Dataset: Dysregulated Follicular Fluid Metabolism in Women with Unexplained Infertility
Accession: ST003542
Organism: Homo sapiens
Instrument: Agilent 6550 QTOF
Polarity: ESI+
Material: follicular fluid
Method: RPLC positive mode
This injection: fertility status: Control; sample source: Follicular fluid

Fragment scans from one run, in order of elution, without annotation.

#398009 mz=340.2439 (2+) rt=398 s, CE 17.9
102.0900 = 120
104.0738 = 108
105.0667 = 250
117.0905 = 106
119.0476 = 192
123.1158 = 153
135.1123 = 89
139.0718 = 230
144.1003 = 261
147.1158 = 110
148.0510 = 145
151.1443 = 123
162.1337 = 99
163.1462 = 132
165.0515 = 131
169.0986 = 92
172.0550 = 130
175.0921 = 132
175.1059 = 94
195.1361 = 161
196.0921 = 96
203.1032 = 132
209.1575 = 144
214.0367 = 102
227.1758 = 128
265.0125 = 179
281.1655 = 123
295.2188 = 99
320.1185 = 94
322.2455 = 135
323.1788 = 119
338.1489 = 129
338.2297 = 287
340.2457 = 999
342.0721 = 103
342.2582 = 327

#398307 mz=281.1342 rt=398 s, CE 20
101.0581 = 26
102.0881 = 21
105.0673 = 27
107.0835 = 912
108.0876 = 92
111.0407 = 120
113.0602 = 26
119.0471 = 345
119.0819 = 65
121.0967 = 30
127.1098 = 22
129.0495 = 72
129.0621 = 45
131.0833 = 23
133.0958 = 36
135.0772 = 999
135.1143 = 59
136.0816 = 29
157.0964 = 21
159.1187 = 31
160.1094 = 40
174.0513 = 26
180.0184 = 26
182.0210 = 20
195.1386 = 31
196.1196 = 51
198.9772 = 39
201.0404 = 160
202.0464 = 377
221.1482 = 35
222.0278 = 82
224.1950 = 21
264.1948 = 28
266.2043 = 30

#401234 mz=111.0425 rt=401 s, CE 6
111.0424 = 999
111.0768 = 46
111.4374 = 13
111.5179 = 10

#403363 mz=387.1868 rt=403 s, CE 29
101.0585 = 92
102.0904 = 72
105.0679 = 716
106.0734 = 63
110.1029 = 27
119.0478 = 89
121.0699 = 22
132.0989 = 33
147.1130 = 45
175.0126 = 999
176.0149 = 25
180.0995 = 31
181.0222 = 36
194.1123 = 21
227.0415 = 50
231.0764 = 48
231.0910 = 30
275.0672 = 58
331.1255 = 206
332.1252 = 55

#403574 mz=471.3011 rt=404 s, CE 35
101.0550 = 31
102.0903 = 999
103.0921 = 94
105.0680 = 33
107.0830 = 61
119.0835 = 281
122.1032 = 35
123.0943 = 54
123.1148 = 668
124.1180 = 127
125.0934 = 55
126.1260 = 41
127.0509 = 41
128.1062 = 56
133.0613 = 40
135.0799 = 43
140.1127 = 50
142.9349 = 43
144.0606 = 37
145.0477 = 90
153.0426 = 29
162.0727 = 157
163.0751 = 26
166.0762 = 46
170.1129 = 35
171.1194 = 26
202.1041 = 504
286.1957 = 25
296.1878 = 54
302.1984 = 53
324.2137 = 179
371.2160 = 85
396.1550 = 70
410.3070 = 26
469.3244 = 25
471.2972 = 25

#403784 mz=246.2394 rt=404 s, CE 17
102.0880 = 119
106.0851 = 319
106.1056 = 9
107.0471 = 10
109.0962 = 16
118.0654 = 8
123.0785 = 12
128.1012 = 21
130.9780 = 63
135.0761 = 38
143.0831 = 27
145.1017 = 37
147.0390 = 45
156.0888 = 41
158.1497 = 10
159.0883 = 28
170.0553 = 35
171.1135 = 43
174.1352 = 22
177.0885 = 19
185.2017 = 24
187.1052 = 15
198.0771 = 9
198.0967 = 17
199.0884 = 11
200.1953 = 8
205.0934 = 29
228.2303 = 63
232.1291 = 9
246.2384 = 999

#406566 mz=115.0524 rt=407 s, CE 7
103.0555 = 11
115.0523 = 999

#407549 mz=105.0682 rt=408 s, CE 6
103.0505 = 39
105.0682 = 999

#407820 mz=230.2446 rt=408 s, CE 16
109.0965 = 17
111.0111 = 7
112.1193 = 34
112.9676 = 20
114.9807 = 62
131.0825 = 37
134.0616 = 11
147.0790 = 41
154.1201 = 25
156.0991 = 9
157.1003 = 14
163.0088 = 22
169.2204 = 8
171.0785 = 8
173.0336 = 7
173.1298 = 23
176.9078 = 8
184.1699 = 14
186.0510 = 7
186.0771 = 18
188.0812 = 20
198.0820 = 9
212.1962 = 23
212.2322 = 168
213.0919 = 8
213.2375 = 10
228.1302 = 11
230.2441 = 999

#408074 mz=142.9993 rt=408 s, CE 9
103.0504 = 302
105.0660 = 145
111.0454 = 147
115.0505 = 878
116.0572 = 234
117.0677 = 275
126.0951 = 172
126.9644 = 112
127.0504 = 444
128.0594 = 999
129.0611 = 348
141.0665 = 246

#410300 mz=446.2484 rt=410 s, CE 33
103.0353 = 21
105.0304 = 23
107.0839 = 137
109.0987 = 54
111.0423 = 49
112.0459 = 51
119.0831 = 999
120.0873 = 102
133.0635 = 40
135.0770 = 408
136.0812 = 31
167.1410 = 22
178.1235 = 24
195.1376 = 27
444.3039 = 28

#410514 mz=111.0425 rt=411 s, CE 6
111.0420 = 999
111.0785 = 51

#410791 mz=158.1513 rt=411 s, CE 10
102.0896 = 402
105.0780 = 9
114.9825 = 66
116.1060 = 14
131.0786 = 18
132.0778 = 21
141.0665 = 14
142.0734 = 16
143.0714 = 30
144.0799 = 11
158.1512 = 999

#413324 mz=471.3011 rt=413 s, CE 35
100.0735 = 36
101.0593 = 38
102.0897 = 999
103.0742 = 40
103.0924 = 49
107.0835 = 91
112.0847 = 45
114.0888 = 30
115.0350 = 25
117.0869 = 28
119.0829 = 99
123.1153 = 286
125.0936 = 32
128.1058 = 59
129.1081 = 37
133.0758 = 27
145.0479 = 34
155.0684 = 28
155.1031 = 24
156.1329 = 26
162.0722 = 83
184.1660 = 133
186.0987 = 31
187.0309 = 23
202.1019 = 146
215.0320 = 31
217.1050 = 20
324.2131 = 73
325.2169 = 24
331.1808 = 22
371.2110 = 86
393.8957 = 36
413.1265 = 24
471.3020 = 21

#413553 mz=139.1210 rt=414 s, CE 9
110.1027 = 31
115.0510 = 87
121.0268 = 25
121.0995 = 26
139.1206 = 999

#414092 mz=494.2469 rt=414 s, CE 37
100.0456 = 47
103.0707 = 53
107.0825 = 131
108.0475 = 43
111.0403 = 54
119.0475 = 60
119.0840 = 999
120.0874 = 59
123.0783 = 42
123.1133 = 54
130.0561 = 29
135.0783 = 248
148.1143 = 32
152.9819 = 64
170.1004 = 58
175.1105 = 29
184.0705 = 32
185.1491 = 49
185.1653 = 45
195.2349 = 20
202.1194 = 45
205.1134 = 36
207.0032 = 52
214.1284 = 35
236.1527 = 25
246.0916 = 33
283.2424 = 26
301.0605 = 49
320.0810 = 48
396.2361 = 24
435.3519 = 55
437.1899 = 266

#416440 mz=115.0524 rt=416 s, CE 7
103.0530 = 23
104.0595 = 7
115.0529 = 999

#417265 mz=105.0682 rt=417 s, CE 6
103.0529 = 106
105.0682 = 999

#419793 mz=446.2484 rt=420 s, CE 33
107.0832 = 155
108.0861 = 21
111.0430 = 27
119.0835 = 999
120.0873 = 79
129.0526 = 22
133.0630 = 29
135.0778 = 425
136.0796 = 39
175.0094 = 20
301.1181 = 21

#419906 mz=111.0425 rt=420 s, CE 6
111.0425 = 999
111.0776 = 57

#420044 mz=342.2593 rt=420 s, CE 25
100.0733 = 226
105.0680 = 999
107.0867 = 28
121.0995 = 149
137.0922 = 68
139.1075 = 121
144.0995 = 416
146.1159 = 165
157.1011 = 107
163.1330 = 104
168.1349 = 238
173.0710 = 32
176.0842 = 161
186.0515 = 105
188.0658 = 78
203.1032 = 57
206.1371 = 72
218.9189 = 101
225.1365 = 60
227.1618 = 52
240.2276 = 979
243.0796 = 152
244.1619 = 163
253.1345 = 97
283.1896 = 232
285.2151 = 50
303.1147 = 185
324.1512 = 37
342.2572 = 623

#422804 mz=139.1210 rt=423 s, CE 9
115.0530 = 52
121.0276 = 9
139.1210 = 999

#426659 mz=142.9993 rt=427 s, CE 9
103.9532 = 188
105.9507 = 54
111.0410 = 155
115.0504 = 376
115.1247 = 41
117.0534 = 152
118.0624 = 273
128.0600 = 999
129.0664 = 431
130.0768 = 230
141.0624 = 124
142.9998 = 31

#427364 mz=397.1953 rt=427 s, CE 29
104.0596 = 42
107.0838 = 62
109.0634 = 43
110.1023 = 28
111.0423 = 54
119.0833 = 999
120.0869 = 82
123.1133 = 32
124.1162 = 32
125.0958 = 43
133.0598 = 32
133.0967 = 36
135.0807 = 26
141.0669 = 41
151.0702 = 48
151.1091 = 73
158.1015 = 44
161.0902 = 37
167.1012 = 33
169.0619 = 35
186.1335 = 39
188.9936 = 30
191.1163 = 68
195.1179 = 31
203.1776 = 31
206.1544 = 28
206.9653 = 40
254.1887 = 27
270.1909 = 29
293.1211 = 36
321.1122 = 32
338.2383 = 41
360.2338 = 27
372.1952 = 56
379.2946 = 33
397.2013 = 33

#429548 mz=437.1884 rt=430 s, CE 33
102.0919 = 93
109.0889 = 29
113.0193 = 96
115.0725 = 47
136.0844 = 47
158.1059 = 37
184.0897 = 116
248.9511 = 12
251.7579 = 8
344.8624 = 31
399.2783 = 13
400.1666 = 45
406.0923 = 35
437.1874 = 999

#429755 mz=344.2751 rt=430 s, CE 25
100.1116 = 78
105.0245 = 101
109.1035 = 89
111.0775 = 107
135.0462 = 45
140.1415 = 41
144.1005 = 260
145.0468 = 108
159.1103 = 96
169.0988 = 99
173.0574 = 59
182.1627 = 85
183.1127 = 78
183.1676 = 184
195.1425 = 182
201.0492 = 87
201.1820 = 80
220.8772 = 61
223.1656 = 60
240.2283 = 999
241.2267 = 89
253.1905 = 76
280.2610 = 44
283.1955 = 193
285.1982 = 357
310.1461 = 108
315.2267 = 57
326.3012 = 190
344.2729 = 803

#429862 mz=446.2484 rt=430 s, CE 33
100.0733 = 25
102.0885 = 51
105.0313 = 22
105.0695 = 22
107.0839 = 281
111.0412 = 29
119.0627 = 20
119.0834 = 999
120.0882 = 144
127.0808 = 28
129.0495 = 32
133.0625 = 23
135.0778 = 303
151.0700 = 23
229.1383 = 23
242.9879 = 23
444.3166 = 37

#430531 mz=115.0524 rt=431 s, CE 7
115.0517 = 999

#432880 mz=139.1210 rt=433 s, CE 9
113.0564 = 22
115.0512 = 14
121.0261 = 93
139.1214 = 999

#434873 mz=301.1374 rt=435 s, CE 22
106.0835 = 252
107.0831 = 207
119.0475 = 257
121.0926 = 294
123.0785 = 131
133.0998 = 305
137.1602 = 90
151.1128 = 36
156.0355 = 196
157.0966 = 393
160.0721 = 202
160.1134 = 137
172.1186 = 151
187.1077 = 428
191.1050 = 298
198.1360 = 180
199.1425 = 132
202.0177 = 96
211.1437 = 321
216.1410 = 90
217.1171 = 173
255.2059 = 203
255.2459 = 249
258.2761 = 386
282.2242 = 399
282.2702 = 60
284.2915 = 999
301.1348 = 754

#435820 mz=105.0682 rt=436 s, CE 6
102.0427 = 45
103.0531 = 131
105.0681 = 999

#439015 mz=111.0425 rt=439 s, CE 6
110.0952 = 6
111.0422 = 999
111.0773 = 60

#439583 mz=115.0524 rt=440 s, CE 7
114.0900 = 13
115.0526 = 999
115.0925 = 6

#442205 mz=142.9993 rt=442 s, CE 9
103.0463 = 105
111.0418 = 72
115.0504 = 299
117.0693 = 349
117.0911 = 49
125.0347 = 125
127.0509 = 418
128.0588 = 999

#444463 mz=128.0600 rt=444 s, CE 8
102.0448 = 42
112.9647 = 5
116.0608 = 14
128.0597 = 999

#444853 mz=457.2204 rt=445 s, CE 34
100.0735 = 236
107.0859 = 239
109.1005 = 134
110.1025 = 112
113.0564 = 204
119.0825 = 389
123.1132 = 138
128.0732 = 192
131.0869 = 112
135.0759 = 114
142.1192 = 552
142.9340 = 215
158.1103 = 157
165.0011 = 181
173.1292 = 150
181.0122 = 145
181.1194 = 123
193.1165 = 109
195.1335 = 121
196.1398 = 135
197.1235 = 122
201.0532 = 206
205.1534 = 139
223.1344 = 141
231.1015 = 234
245.0742 = 161
269.1275 = 262
269.1844 = 116
301.1171 = 197
308.1748 = 219
354.2300 = 122
362.1686 = 225
371.1578 = 226
385.2892 = 139
399.1772 = 999
400.1840 = 273

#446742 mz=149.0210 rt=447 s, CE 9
109.0625 = 27
115.0500 = 28
119.0817 = 17
121.0271 = 259
121.0623 = 21
122.0453 = 20
149.0220 = 999

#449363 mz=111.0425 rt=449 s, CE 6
110.0659 = 18
111.0424 = 999
111.0792 = 52

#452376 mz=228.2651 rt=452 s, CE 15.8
114.9832 = 6
115.0051 = 7
115.0509 = 15
128.0580 = 13
129.0707 = 7
135.9840 = 8
146.1118 = 9
158.0690 = 6
171.0651 = 28
171.1157 = 18
174.1345 = 14
183.1117 = 15
192.0415 = 5
228.2648 = 999

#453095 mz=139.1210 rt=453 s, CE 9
100.9566 = 17
114.8383 = 26
115.0515 = 77
121.0277 = 211
122.0321 = 12
139.1201 = 999
